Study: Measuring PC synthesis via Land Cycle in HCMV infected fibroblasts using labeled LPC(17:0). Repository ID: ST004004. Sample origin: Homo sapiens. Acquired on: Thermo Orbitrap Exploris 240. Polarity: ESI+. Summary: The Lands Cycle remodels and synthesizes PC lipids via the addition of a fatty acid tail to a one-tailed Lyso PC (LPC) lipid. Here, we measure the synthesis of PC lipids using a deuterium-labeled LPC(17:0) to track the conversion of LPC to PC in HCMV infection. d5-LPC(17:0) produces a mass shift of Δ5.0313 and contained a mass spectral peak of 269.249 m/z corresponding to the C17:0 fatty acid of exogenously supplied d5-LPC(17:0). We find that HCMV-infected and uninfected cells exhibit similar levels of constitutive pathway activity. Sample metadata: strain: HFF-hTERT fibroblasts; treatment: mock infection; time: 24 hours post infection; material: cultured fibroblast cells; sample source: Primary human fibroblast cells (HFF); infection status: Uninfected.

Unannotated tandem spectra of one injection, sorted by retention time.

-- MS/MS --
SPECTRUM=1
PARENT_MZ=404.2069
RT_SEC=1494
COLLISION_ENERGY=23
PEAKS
102.1293 77 / 183.1375 77
203.9621 88 / 285.1243 79
329.0646 100 / 402.1456 78

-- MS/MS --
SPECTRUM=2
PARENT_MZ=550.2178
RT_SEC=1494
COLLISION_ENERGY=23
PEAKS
59.8969 100 / 70.9792 98
171.8370 100 / 208.1086 89

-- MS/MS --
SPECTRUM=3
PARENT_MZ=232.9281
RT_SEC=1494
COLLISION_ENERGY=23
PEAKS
157.1270 98 / 209.0618 100

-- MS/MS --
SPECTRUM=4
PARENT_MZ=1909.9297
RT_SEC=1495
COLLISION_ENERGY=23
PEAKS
171.6061 70 / 215.1001 77
228.9340 88 / 266.6960 79
333.7272 81 / 390.9058 83
635.9082 85 / 1005.5858 100
1550.0568 78

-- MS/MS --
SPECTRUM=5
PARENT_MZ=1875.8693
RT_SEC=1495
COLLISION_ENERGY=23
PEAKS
172.4966 68 / 172.7293 65
235.2937 76 / 280.0861 72
428.3526 69 / 1286.5203 100

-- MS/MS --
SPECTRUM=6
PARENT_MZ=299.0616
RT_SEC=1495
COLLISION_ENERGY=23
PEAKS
220.8971 76 / 260.8432 70
299.0617 100

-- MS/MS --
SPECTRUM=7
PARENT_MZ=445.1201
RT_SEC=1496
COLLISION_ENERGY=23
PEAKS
83.9711 40 / 94.8880 37
225.7874 41 / 313.1205 39
359.0281 100

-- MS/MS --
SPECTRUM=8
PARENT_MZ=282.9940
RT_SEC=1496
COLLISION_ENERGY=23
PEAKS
77.4612 69 / 86.2104 66
97.5977 73 / 104.9113 73
132.4379 65 / 180.3966 72
199.4740 69 / 231.6844 100

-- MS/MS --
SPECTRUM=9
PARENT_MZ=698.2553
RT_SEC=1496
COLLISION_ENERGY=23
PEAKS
88.9781 29 / 95.0651 36
105.8743 35 / 119.1150 31
122.8492 32 / 221.0845 41
225.0442 35 / 239.0950 98
295.1033 93 / 364.4272 39
369.1226 100 / 426.3477 32
499.1599 32

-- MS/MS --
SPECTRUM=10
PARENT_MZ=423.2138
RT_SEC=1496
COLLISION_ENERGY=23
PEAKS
53.9674 8 / 79.0645 9
137.0966 8 / 316.7839 9
423.2132 100

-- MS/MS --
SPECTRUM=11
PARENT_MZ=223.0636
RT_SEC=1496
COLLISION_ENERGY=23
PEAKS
78.0943 16 / 82.9395 16
87.9541 15 / 169.1576 15
207.0325 27 / 223.0639 100

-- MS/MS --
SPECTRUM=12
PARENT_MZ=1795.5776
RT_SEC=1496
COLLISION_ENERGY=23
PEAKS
192.8997 82 / 247.9012 100
251.9174 79 / 479.5573 89
521.1158 81 / 1423.2500 74

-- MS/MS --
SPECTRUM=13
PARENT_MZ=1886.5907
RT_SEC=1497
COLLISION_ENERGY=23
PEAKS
154.2786 86 / 257.1275 92
296.1391 100 / 469.9747 84

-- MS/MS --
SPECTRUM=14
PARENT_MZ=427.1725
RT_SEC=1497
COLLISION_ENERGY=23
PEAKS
51.1183 17 / 57.2042 19
60.5514 20 / 75.6682 18
80.5978 21 / 86.0707 19
110.5287 23 / 122.2970 21
135.7791 20 / 206.4850 24
334.4275 19 / 427.1725 100

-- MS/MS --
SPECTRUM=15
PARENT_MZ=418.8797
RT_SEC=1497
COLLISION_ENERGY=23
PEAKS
56.9839 77 / 58.0415 86
93.8600 72 / 94.1059 75
161.1177 74 / 169.1564 65
220.1909 75 / 350.8928 100

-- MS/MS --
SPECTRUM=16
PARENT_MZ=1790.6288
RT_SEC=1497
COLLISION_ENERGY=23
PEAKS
150.9153 79 / 166.6432 76
181.2351 100 / 241.1873 86
258.0672 78 / 273.7854 85
380.2672 90 / 639.0143 87
1444.8889 81 / 1640.4315 95

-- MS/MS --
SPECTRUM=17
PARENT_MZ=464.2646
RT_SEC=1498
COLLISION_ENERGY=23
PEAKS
82.9482 100 / 120.9701 92
165.1210 93 / 192.0021 89
314.0875 95

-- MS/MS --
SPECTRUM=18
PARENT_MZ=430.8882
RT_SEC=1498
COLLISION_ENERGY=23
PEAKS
82.0221 29 / 132.0568 29
230.8658 27 / 239.2748 27
274.2095 28 / 343.0131 27
360.0275 30 / 361.0264 100

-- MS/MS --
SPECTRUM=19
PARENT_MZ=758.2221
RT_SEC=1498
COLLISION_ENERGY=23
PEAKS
149.0452 9 / 167.0557 8
221.0846 15 / 225.0423 9
239.0952 19 / 281.0510 39
295.1041 9 / 299.0619 100
313.1116 5 / 341.0186 7
355.0702 50 / 359.0280 36
415.0358 35 / 429.0889 75
486.3617 5 / 503.1067 62
595.8275 5 / 758.2237 9

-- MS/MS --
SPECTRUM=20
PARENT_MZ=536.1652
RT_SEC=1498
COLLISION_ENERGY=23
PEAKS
137.8701 21 / 168.0984 24
187.8502 24 / 249.2694 23
281.0502 25 / 299.0623 100
415.0370 30 / 503.1075 27

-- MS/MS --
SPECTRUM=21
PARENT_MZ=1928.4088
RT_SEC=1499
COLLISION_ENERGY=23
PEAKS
164.3148 72 / 189.2156 85
217.6743 86 / 317.9040 99
452.2800 84 / 561.7801 75
738.9828 84 / 876.3263 76
1209.0120 100

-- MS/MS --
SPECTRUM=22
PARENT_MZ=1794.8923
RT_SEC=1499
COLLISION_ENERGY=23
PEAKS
550.6582 93 / 794.1695 93
1393.1385 90 / 1487.6686 100

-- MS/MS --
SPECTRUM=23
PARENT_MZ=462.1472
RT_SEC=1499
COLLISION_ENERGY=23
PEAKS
64.9908 79 / 71.0942 87
86.8903 84 / 226.8364 84
238.9435 100 / 358.0477 98
367.8786 95 / 372.2337 100

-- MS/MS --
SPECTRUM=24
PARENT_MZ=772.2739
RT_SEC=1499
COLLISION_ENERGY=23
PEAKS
226.0022 97 / 463.3612 84
482.3492 82 / 540.8854 92
699.5138 100

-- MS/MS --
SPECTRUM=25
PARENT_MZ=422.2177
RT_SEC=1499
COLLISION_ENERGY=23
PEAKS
71.3138 97 / 73.3751 100
86.5277 90 / 98.3894 99
142.1948 94

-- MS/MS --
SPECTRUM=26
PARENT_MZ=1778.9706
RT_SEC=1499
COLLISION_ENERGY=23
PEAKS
159.4145 82 / 211.4720 78
287.1365 80 / 422.0479 80
428.1527 92 / 447.2250 88
584.9719 92 / 760.7281 80
966.5718 88 / 1012.5267 100
1018.5061 83 / 1295.3060 95
1310.4731 83 / 1676.1449 83

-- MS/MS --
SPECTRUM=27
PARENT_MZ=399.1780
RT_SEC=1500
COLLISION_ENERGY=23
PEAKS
101.9021 2 / 134.9113 2
141.8654 2 / 150.8587 2
219.8163 2 / 252.2610 3
308.3633 3 / 345.0158 3
399.1778 100

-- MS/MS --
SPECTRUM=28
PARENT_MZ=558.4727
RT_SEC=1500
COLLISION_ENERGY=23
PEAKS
66.0098 78 / 87.0197 89
171.1601 100 / 298.3626 75
324.9596 94 / 324.9876 86
356.0456 88 / 418.9859 82

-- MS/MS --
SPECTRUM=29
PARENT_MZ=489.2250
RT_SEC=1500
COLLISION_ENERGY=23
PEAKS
56.0061 7 / 70.9647 9
147.8189 7 / 154.9677 7
221.9902 7 / 376.8136 7
418.9967 7 / 447.5202 7
489.2250 100

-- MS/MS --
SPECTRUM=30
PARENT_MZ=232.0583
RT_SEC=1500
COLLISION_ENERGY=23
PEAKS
50.8015 27 / 57.3153 29
71.5203 25 / 87.1597 22
95.5603 28 / 97.0834 25
150.6474 26 / 156.5726 26
163.0731 22 / 174.4236 23
232.0580 100

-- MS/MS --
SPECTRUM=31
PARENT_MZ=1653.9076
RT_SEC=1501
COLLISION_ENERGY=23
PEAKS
221.7399 90 / 259.9078 100

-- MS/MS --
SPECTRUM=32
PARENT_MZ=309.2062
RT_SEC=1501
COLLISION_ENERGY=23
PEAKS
105.1360 93 / 116.9446 100
120.9090 97 / 134.9672 87
148.8970 80 / 275.1466 78

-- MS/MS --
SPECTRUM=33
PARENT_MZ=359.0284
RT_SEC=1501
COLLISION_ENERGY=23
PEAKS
65.9760 79 / 123.0178 74
210.9932 80 / 243.0694 100

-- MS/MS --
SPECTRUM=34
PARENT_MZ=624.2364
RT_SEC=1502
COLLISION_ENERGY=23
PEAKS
88.9780 100 / 341.1627 66
360.3495 66 / 455.9546 79
464.7404 72

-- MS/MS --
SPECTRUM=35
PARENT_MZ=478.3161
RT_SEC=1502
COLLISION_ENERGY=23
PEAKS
63.8975 100 / 158.9639 95
390.0453 98 / 437.6892 98

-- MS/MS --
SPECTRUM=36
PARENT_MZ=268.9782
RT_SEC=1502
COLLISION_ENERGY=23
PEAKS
53.0162 87 / 95.9886 99
101.1108 100 / 181.8837 91
225.2712 91

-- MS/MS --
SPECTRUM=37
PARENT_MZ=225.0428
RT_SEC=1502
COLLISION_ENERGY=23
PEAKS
52.8110 32 / 57.0939 24
62.7532 26 / 66.6167 26
110.1546 27 / 115.3913 25
121.7715 24 / 137.3555 29
185.7218 27 / 225.0434 100

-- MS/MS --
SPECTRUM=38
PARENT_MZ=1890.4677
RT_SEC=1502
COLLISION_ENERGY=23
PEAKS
173.8478 92 / 237.9824 82
247.0336 90 / 275.2859 85
373.9203 100 / 449.7120 81
726.5756 96 / 1310.0258 97

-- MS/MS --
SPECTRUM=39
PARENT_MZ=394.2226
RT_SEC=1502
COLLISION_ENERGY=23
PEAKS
135.9768 100 / 162.0228 99
184.0153 98

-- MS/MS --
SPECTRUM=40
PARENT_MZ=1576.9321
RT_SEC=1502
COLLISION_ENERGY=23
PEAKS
231.7788 100 / 245.1053 84
336.0023 88 / 387.9530 92
390.2105 91 / 534.8594 95
645.0311 94 / 687.0191 98

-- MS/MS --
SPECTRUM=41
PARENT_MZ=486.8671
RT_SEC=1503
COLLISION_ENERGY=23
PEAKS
52.0331 21 / 203.0853 100
259.0259 21 / 334.1757 29
357.8845 20

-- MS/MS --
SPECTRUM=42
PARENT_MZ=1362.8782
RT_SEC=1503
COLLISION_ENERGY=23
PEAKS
371.0146 86 / 438.6645 88
1025.3990 92 / 1049.7734 100

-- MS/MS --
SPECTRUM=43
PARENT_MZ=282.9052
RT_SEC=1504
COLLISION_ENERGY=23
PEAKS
50.9230 58 / 59.8957 69
183.0877 71 / 202.0657 100
229.1009 70 / 253.0179 75
273.9306 61

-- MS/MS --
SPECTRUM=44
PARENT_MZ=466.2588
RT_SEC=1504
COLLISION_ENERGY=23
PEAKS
78.8710 82 / 161.0358 86
197.9065 83 / 201.0218 89
217.7947 92 / 394.7703 100
449.0922 90

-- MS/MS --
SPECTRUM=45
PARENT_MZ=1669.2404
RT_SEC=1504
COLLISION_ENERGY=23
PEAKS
195.2698 73 / 380.3151 71
398.3612 71 / 419.0535 77
463.6209 82 / 859.8337 100
1344.9473 78 / 1395.2552 100

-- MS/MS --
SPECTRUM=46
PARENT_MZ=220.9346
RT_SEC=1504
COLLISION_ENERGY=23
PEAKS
58.0603 21 / 78.0668 18
87.1007 20 / 88.9780 28
90.9766 100 / 116.1338 18
190.1705 19

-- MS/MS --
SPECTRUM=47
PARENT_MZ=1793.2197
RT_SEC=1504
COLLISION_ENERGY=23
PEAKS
156.9268 92 / 169.4197 80
210.5506 82 / 225.5366 77
229.6260 70 / 236.9106 77
630.1259 78 / 830.2199 90
991.9214 84 / 1127.7587 87
1201.0975 80 / 1302.5072 100
1598.1599 85

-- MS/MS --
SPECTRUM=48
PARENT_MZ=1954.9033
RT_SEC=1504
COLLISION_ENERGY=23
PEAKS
194.4170 72 / 220.0769 78
276.8996 100 / 280.4489 79
419.3878 100 / 554.5066 85
602.3386 79 / 627.0684 76
874.0875 78 / 915.3985 78
1274.8239 72

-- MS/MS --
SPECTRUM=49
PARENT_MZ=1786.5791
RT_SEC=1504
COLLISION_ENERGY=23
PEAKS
197.3636 93 / 244.9251 100
338.4185 84 / 389.6661 86
469.2775 81 / 675.2637 97
739.6028 86 / 1390.2407 92

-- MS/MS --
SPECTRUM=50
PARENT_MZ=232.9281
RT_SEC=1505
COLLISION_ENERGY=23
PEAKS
62.9245 97 / 82.9821 100
135.9789 86

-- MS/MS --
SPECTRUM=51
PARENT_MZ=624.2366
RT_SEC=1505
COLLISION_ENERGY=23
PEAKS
72.2979 82 / 73.2070 88
98.2762 95 / 101.1037 100
125.9681 92 / 131.8180 90
167.6452 88 / 173.4235 92

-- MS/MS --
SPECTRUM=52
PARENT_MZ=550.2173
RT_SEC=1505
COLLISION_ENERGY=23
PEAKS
59.8955 86 / 62.0910 88
123.9131 87 / 128.1676 82
151.8997 83 / 224.1464 100
231.0894 78

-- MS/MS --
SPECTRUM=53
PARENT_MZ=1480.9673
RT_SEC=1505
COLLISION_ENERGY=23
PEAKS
175.1489 88 / 243.1932 92
300.8290 96 / 445.4539 100

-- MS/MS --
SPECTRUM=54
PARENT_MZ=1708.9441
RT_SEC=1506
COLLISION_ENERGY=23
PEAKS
153.0868 72 / 163.3984 70
218.9688 79 / 335.9125 72
360.6707 83 / 408.2417 74
497.5688 81 / 683.9861 79
1662.3306 100

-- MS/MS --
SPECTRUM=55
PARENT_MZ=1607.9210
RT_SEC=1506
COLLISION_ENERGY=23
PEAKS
204.7700 86 / 294.9764 85
301.3890 88 / 319.9059 89
366.0311 92 / 371.9679 91
478.4332 90 / 533.4261 96
637.8763 88 / 758.2437 100
780.9902 79 / 1364.9506 92

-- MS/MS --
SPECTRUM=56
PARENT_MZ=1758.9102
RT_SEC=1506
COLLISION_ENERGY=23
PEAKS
287.4693 95 / 447.0035 90
1720.7666 100

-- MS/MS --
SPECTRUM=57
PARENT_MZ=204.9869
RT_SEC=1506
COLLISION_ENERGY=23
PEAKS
81.1022 11 / 204.9869 100

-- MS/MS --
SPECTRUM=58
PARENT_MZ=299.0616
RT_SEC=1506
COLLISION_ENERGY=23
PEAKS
61.0175 48 / 64.0800 54
136.1149 53 / 223.0690 54
299.0616 100

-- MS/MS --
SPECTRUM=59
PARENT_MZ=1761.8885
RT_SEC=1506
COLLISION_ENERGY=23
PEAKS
156.9096 70 / 202.4264 87
232.2508 89 / 241.0126 74
296.2914 77 / 434.0999 82
711.1707 85 / 843.7000 100
1000.6791 91

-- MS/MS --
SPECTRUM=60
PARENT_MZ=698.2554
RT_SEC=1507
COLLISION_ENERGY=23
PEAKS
80.9479 66 / 153.0326 64
239.0951 77 / 249.0776 62
295.1034 100 / 308.3603 54
369.1199 89 / 433.7247 62
483.4670 61

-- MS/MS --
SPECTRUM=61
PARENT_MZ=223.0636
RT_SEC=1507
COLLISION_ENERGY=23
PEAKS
85.9684 11 / 170.1855 14
191.8903 12 / 223.0633 100

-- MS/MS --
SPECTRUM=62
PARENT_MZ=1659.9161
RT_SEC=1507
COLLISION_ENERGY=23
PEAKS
155.3510 95 / 167.1561 90
504.2337 100

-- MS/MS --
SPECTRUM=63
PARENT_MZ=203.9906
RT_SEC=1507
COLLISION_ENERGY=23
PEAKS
70.0772 14 / 104.0533 16
131.1434 14 / 203.9909 100

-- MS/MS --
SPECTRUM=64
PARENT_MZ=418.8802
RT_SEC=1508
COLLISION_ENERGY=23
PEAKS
73.0598 91 / 141.9720 90
174.8832 89 / 222.8948 100
225.0980 92 / 351.0471 99
362.1169 90

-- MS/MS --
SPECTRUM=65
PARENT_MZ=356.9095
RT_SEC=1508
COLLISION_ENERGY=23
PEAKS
73.0470 34 / 85.9166 29
91.0573 46 / 204.8912 30
225.1308 30 / 287.0072 100
302.3541 30

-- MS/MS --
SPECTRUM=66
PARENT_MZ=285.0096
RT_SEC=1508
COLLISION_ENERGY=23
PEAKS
62.0524 83 / 70.0884 100
250.9337 90 / 278.0022 95

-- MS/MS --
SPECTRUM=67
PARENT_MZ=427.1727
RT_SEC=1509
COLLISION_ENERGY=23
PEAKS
107.8526 22 / 116.0660 20
213.0257 24 / 320.2388 24
375.1291 21 / 427.1726 100

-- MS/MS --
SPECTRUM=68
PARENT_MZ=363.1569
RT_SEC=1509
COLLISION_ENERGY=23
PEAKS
201.1964 11 / 229.8209 11
233.0547 13 / 292.8929 15
343.9716 11 / 346.9648 14
363.1559 100

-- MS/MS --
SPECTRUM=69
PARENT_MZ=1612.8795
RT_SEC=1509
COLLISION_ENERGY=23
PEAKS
168.1865 85 / 173.8897 96
175.5236 86 / 206.0685 77
277.1772 87 / 409.6854 86
562.9216 100 / 766.3036 93
1417.3363 97

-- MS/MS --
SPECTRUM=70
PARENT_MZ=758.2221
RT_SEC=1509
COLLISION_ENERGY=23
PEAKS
149.0449 11 / 167.0557 10
221.0846 15 / 225.0429 10
239.0954 16 / 281.0509 40
295.1035 7 / 299.0618 100
341.0186 8 / 355.0700 35
359.0280 39 / 369.1228 5
415.0368 49 / 429.0889 63
461.4754 4 / 503.1070 61
512.5023 5 / 758.2216 8

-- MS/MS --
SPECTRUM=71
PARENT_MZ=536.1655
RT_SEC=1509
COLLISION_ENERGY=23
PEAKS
139.0564 25 / 141.9196 28
200.1655 30 / 281.0511 61
299.0624 100 / 379.7923 30
415.0359 63 / 477.9661 26
488.4578 29

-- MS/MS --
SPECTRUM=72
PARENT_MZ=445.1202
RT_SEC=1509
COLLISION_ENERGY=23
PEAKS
50.1135 35 / 56.4673 38
57.4810 38 / 63.0184 39
72.3766 36 / 125.3518 39
135.3132 35 / 141.2701 43
241.4086 34 / 262.4535 40
351.7899 38 / 359.0287 100
373.5852 36

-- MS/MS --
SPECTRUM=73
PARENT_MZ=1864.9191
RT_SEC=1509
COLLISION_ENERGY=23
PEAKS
156.4371 86 / 164.3452 72
257.1264 70 / 262.2444 67
299.2464 70 / 851.9811 80
931.5549 76 / 1475.5114 100
1712.7878 73

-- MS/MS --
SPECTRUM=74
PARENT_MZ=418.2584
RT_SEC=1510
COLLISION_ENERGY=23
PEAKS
86.9165 74 / 141.0839 85
206.1790 83 / 237.8285 100
274.9552 92
